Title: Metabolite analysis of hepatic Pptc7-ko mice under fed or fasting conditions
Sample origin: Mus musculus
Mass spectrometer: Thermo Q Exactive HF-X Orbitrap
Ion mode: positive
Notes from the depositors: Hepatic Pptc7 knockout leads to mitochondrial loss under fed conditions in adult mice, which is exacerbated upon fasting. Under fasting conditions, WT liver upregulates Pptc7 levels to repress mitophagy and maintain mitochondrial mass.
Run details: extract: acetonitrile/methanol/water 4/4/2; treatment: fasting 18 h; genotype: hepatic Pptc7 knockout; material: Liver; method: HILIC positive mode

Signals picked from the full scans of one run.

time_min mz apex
0.03 160.097 3.4e5
0.05 125.071 6.1e5
0.10 132.102 3.4e5
0.12 104.107 1.4e6
0.13 148.993 2.7e6
0.13 146.019 2.2e6
0.15 158.096 3.3e5
0.16 130.086 2.8e5
0.17 233.971 3.3e5
0.21 136.048 5.4e5
0.21 143.082 3.5e5
0.23 165.114 4.8e5
0.23 190.020 3.0e5
0.24 128.107 5.3e5
0.25 123.941 2.4e6
0.25 142.123 5.0e5
0.30 686.439 1.6e6
0.30 701.409 1.2e6
0.30 165.051 3.7e5
0.31 123.056 9.6e5
0.32 166.098 5.4e5
0.32 147.076 3.6e5
0.36 702.413 5.3e5
0.36 164.967 4.0e5
0.36 687.442 3.8e5
0.36 141.913 3.4e5
0.37 139.915 2.2e6
0.37 136.940 8.8e5
0.42 475.297 2.2e6
0.42 708.512 1.5e6
0.42 694.496 8.7e5
0.44 504.322 1.7e6
0.44 104.107 1.6e6
0.44 118.087 1.5e6
0.44 487.297 1.4e6
0.44 918.753 9.2e5
0.45 680.480 3.0e6
0.45 872.769 2.6e6
0.45 896.769 2.1e6
0.45 684.555 1.9e6
0.45 920.769 1.6e6
0.45 870.754 1.6e6
0.45 894.754 1.3e6
0.45 899.788 1.2e6
0.45 659.544 1.0e6
0.45 922.783 9.0e5
0.45 946.784 7.6e5
0.45 868.738 7.3e5
0.45 944.769 7.1e5
0.45 846.753 6.4e5
0.45 892.738 6.1e5
0.45 844.739 6.0e5
0.45 614.484 4.9e5
0.45 877.725 4.4e5
0.45 146.118 2.8e5
0.45 903.740 2.7e5
0.46 144.982 3.2e6
0.46 269.226 1.4e6
0.46 146.980 1.3e6
0.46 138.128 1.3e6
0.46 385.293 9.2e5
0.46 875.788 8.9e5
0.46 452.395 5.1e5
0.47 336.312 2.7e6
0.47 424.363 1.4e6
0.47 240.051 1.4e6
0.47 130.159 1.2e6
0.47 212.095 1.2e6
0.47 259.169 8.5e5
0.48 264.091 2.5e6
0.48 194.009 1.7e6
0.49 630.618 2.7e6
0.49 308.175 2.5e6
0.49 427.246 2.3e6
0.49 628.602 2.1e6
0.49 96.158 2.0e6
0.49 482.269 2.8e6
0.49 96.156 2.0e6
0.49 292.202 1.9e6
0.49 98.072 1.8e6
0.49 277.128 1.6e6
0.49 92.039 1.4e6
0.50 310.310 2.5e6
0.50 133.101 2.1e6
0.50 435.332 1.4e6
0.52 127.039 1.6e6
0.52 198.128 9.0e5
0.53 414.656 3.1e6
0.53 106.065 3.1e6
0.53 129.055 2.9e6
0.53 445.292 2.9e6
0.53 111.044 2.6e6
0.53 117.070 2.6e6
0.53 553.256 2.6e6
0.53 277.107 2.3e6
0.53 103.055 2.2e6
0.53 550.265 2.0e6
0.53 235.148 1.9e6
0.53 279.122 1.9e6
0.53 85.029 1.9e6
0.53 69.034 1.4e6
0.53 234.185 1.1e6
0.53 270.243 1.0e6
0.54 528.270 2.5e6
0.54 366.300 1.9e6
0.54 83.050 1.6e6
0.54 502.280 1.6e6
0.54 372.347 1.5e6
0.54 459.237 1.4e6
0.54 569.230 2.5e6
0.55 256.227 2.6e6
0.55 175.148 2.0e6
0.55 120.081 1.7e6
0.55 142.123 7.2e5
0.56 334.310 2.8e6
0.56 517.371 2.7e6
0.56 386.326 2.3e6
0.56 95.086 1.8e6
0.56 200.164 1.7e6
0.56 123.081 1.6e6
0.56 109.102 1.6e6
0.56 138.128 1.4e6
0.56 80.050 5.9e5
0.57 628.500 2.7e6
0.57 423.358 2.1e6
0.57 227.212 1.5e6
0.57 645.497 1.4e6
0.57 121.101 1.1e6
0.57 732.547 1.1e6
0.57 81.070 1.1e6
0.57 112.076 9.2e5
0.57 97.065 8.9e5
0.57 561.397 4.8e5
0.58 163.148 3.1e6
0.58 300.290 2.6e6
0.58 232.191 2.5e6
0.58 272.222 1.8e6
0.58 651.535 1.3e6
0.58 813.549 1.1e6
0.58 307.201 9.7e5
0.58 196.170 9.6e5
0.58 593.333 8.9e5
0.58 210.185 8.6e5
0.58 282.279 7.4e5
0.58 116.071 7.3e5
0.58 511.230 5.9e5
0.58 439.171 5.6e5
0.58 341.305 4.6e5
0.59 536.265 2.6e6
0.59 738.506 2.6e6
0.59 300.202 2.4e6
0.59 517.331 2.3e6
0.59 478.261 2.2e6
0.59 344.227 2.0e6
0.59 432.280 1.8e6
0.59 283.175 1.7e6
0.59 254.248 1.7e6
0.59 388.253 1.5e6
0.59 748.527 1.3e6
0.59 476.306 1.3e6
0.59 522.286 1.2e6
0.59 649.519 1.2e6
0.59 724.528 1.2e6
0.59 750.542 9.7e5
0.59 520.333 9.1e5
0.59 460.251 8.2e5
0.59 778.537 8.1e5
0.59 718.532 6.6e5
0.60 256.175 2.7e6
0.60 744.553 2.6e6
0.60 714.507 8.8e5
0.60 603.293 7.4e5
0.60 383.144 5.4e5
0.60 75.045 1.2e6
0.60 349.183 1.1e6
0.60 393.210 8.0e5
0.60 525.288 5.9e5
0.60 583.324 4.5e5
0.60 332.316 3.7e5
0.60 140.068 2.6e5
0.61 305.157 2.3e6
0.61 318.300 1.8e6
0.61 212.149 6.4e5
0.61 388.264 6.4e5
0.61 365.157 5.9e5
0.61 362.326 4.1e5
0.61 736.489 3.4e5
0.61 284.972 3.3e5
0.61 812.446 3.3e5
0.61 526.314 2.7e5
0.61 429.318 2.6e5
0.61 137.071 2.6e5
0.62 332.331 2.8e6
0.62 304.285 2.4e6
0.62 560.263 2.1e6
0.62 321.131 1.3e6
0.62 854.567 1.3e6
0.62 554.257 1.2e6
0.62 256.300 8.3e5
0.62 279.204 7.9e5
0.62 784.514 6.6e5
0.62 270.315 6.3e5
0.62 268.998 5.9e5
0.62 457.181 5.9e5
0.62 392.313 5.0e5
0.62 339.171 4.5e5
0.62 576.237 4.4e5
0.62 790.468 4.4e5
0.62 558.247 4.2e5
0.62 816.548 4.1e5
0.62 435.316 3.6e5
0.62 374.363 3.2e5
0.62 852.401 3.1e5
0.62 390.298 2.6e5
0.62 460.359 2.5e5
0.63 834.599 3.2e6
0.63 830.568 2.2e6
0.63 233.079 1.1e6
0.63 210.079 5.0e5
0.63 835.531 4.6e5
0.63 177.112 3.1e5
0.63 337.104 2.7e5
0.64 284.201 1.8e6
0.64 186.995 1.6e6
0.64 165.051 9.9e5
0.64 174.082 5.3e5
0.64 760.488 4.1e5
0.64 414.174 3.8e5
0.64 222.055 3.5e5
0.65 828.551 2.9e6
0.65 569.230 2.2e6
0.65 804.552 2.0e6
0.65 199.999 1.8e6
0.65 266.172 1.6e6
0.65 181.028 1.6e6
0.65 471.306 9.2e5
0.65 758.569 8.7e5
0.65 589.327 7.3e5
0.65 851.397 7.0e5
0.65 199.001 6.4e5
0.65 243.120 5.9e5
0.65 716.415 5.0e5
0.65 189.052 4.6e5
0.65 784.483 4.2e5
0.65 803.481 3.8e5
0.65 911.554 3.3e5
0.65 245.267 3.0e5
0.65 860.536 2.8e5
0.65 238.165 2.5e5
0.66 146.019 3.2e6
0.66 788.519 2.7e6
0.66 833.588 2.7e6
0.66 810.600 2.4e6
0.66 122.966 2.0e6
0.66 814.534 1.6e6
0.66 812.517 1.4e6
0.66 780.552 1.1e6
0.66 858.525 9.2e5
0.66 122.097 8.3e5
0.66 834.529 8.0e5
0.66 232.061 6.8e5
0.66 369.161 6.4e5
0.66 376.319 5.7e5
0.66 844.524 5.2e5
0.66 830.498 5.1e5
0.66 774.540 4.0e5
0.66 456.169 3.3e5
0.66 808.418 3.3e5
0.66 931.527 2.7e5
0.67 123.390 6.9e5
0.67 346.331 5.5e5
0.67 146.980 4.1e5
0.67 832.462 2.8e5
0.67 756.551 2.8e5
0.68 421.317 1.8e6
0.68 80.050 1.6e6
0.68 164.074 1.4e6
0.68 138.128 1.4e6
0.68 712.301 1.3e6
0.68 539.265 1.2e6
0.68 120.966 1.1e6
0.68 256.263 1.1e6
0.68 316.212 9.5e5
0.68 638.347 7.8e5
0.68 136.940 7.5e5
0.68 374.303 7.3e5
0.68 802.477 6.7e5
0.68 202.969 5.3e5
0.68 480.245 3.9e5
0.69 124.087 2.1e6
0.69 446.254 1.9e6
0.69 199.991 1.0e6
0.69 653.322 9.7e5
0.69 158.964 7.2e5
0.69 449.349 4.2e5
0.69 270.243 3.8e5
0.69 124.076 2.8e5
0.69 316.285 2.6e5
0.70 114.067 1.8e6
0.70 174.938 4.2e5
0.71 130.065 2.7e5
0.72 237.123 4.6e5
0.72 654.325 3.9e5
0.72 708.511 8.9e5
0.72 550.266 2.6e5
0.73 790.450 9.4e5
0.73 498.307 6.9e5
0.73 694.496 5.2e5
0.73 960.542 3.5e5
0.73 607.391 3.4e5
0.73 300.700 3.3e5
0.73 717.419 3.1e5
0.74 114.067 2.0e6
0.74 599.390 1.7e6
0.74 639.350 3.3e5
0.74 636.331 3.3e5
0.74 165.114 3.1e5
0.74 160.133 2.7e5
0.75 79.022 1.6e6
0.75 86.097 1.2e6
0.75 123.030 5.2e5
0.77 259.202 6.3e5
0.77 324.226 2.6e5
0.78 132.102 1.4e6
0.78 123.390 8.4e5
0.78 122.722 7.9e5
0.78 172.133 3.4e5
0.78 72.081 3.0e5
0.79 722.509 7.3e5
0.79 726.462 6.7e5
0.80 219.113 1.2e6
0.80 122.984 5.4e5
0.80 202.086 4.7e5
0.80 247.115 2.7e5
0.80 567.150 2.7e5
0.80 633.317 2.5e5
0.81 163.087 4.3e5
0.81 469.327 3.4e5
0.81 841.498 2.5e5
0.82 907.632 4.6e5
0.82 460.378 3.9e5
0.82 727.465 2.9e5
0.82 253.122 2.5e5
0.83 233.078 1.0e6
0.83 620.438 7.5e5
0.83 294.204 2.9e5
0.84 254.173 3.3e6
0.84 214.180 1.3e6
0.84 659.390 9.0e5
0.84 702.412 4.1e5
0.84 272.222 3.0e5
0.85 196.097 3.2e6
0.85 122.969 1.3e6
0.85 721.507 1.1e6
0.85 212.149 8.9e5
0.85 716.415 7.7e5
0.85 122.723 6.7e5
0.85 610.301 6.2e5
0.85 339.289 6.1e5
0.85 123.127 5.1e5
0.85 136.076 4.7e5
0.85 858.535 4.7e5
0.85 223.142 4.4e5
0.85 232.191 4.2e5
0.85 122.985 3.6e5
0.85 117.066 3.2e5
0.85 489.318 3.1e5
0.85 137.060 2.8e5
0.85 179.070 2.7e5
0.86 114.067 2.1e6
0.86 79.022 2.1e6
0.86 337.273 7.8e5
0.86 446.363 5.7e5
0.86 177.112 3.0e5
0.86 231.170 2.7e5
0.87 138.091 2.2e6
0.87 123.391 1.0e6
0.87 122.721 1.0e6
0.87 96.045 4.2e5
0.88 151.096 1.9e6
0.88 79.042 1.1e6
0.88 189.052 4.8e5
0.88 123.755 2.9e5
0.89 80.050 2.6e6
0.89 277.105 1.6e6
0.89 397.219 8.4e5
0.89 168.123 7.0e5
0.89 122.362 4.1e5
0.89 78.034 3.7e5
0.89 928.617 3.4e5
0.89 122.048 2.4e5
0.90 266.172 2.9e6
0.90 119.061 2.3e6
0.90 108.056 1.3e6
0.90 475.147 1.1e6
0.90 231.072 8.9e5
0.90 477.144 6.9e5
0.90 188.067 4.4e5
0.90 373.079 3.9e5
0.90 301.119 3.7e5
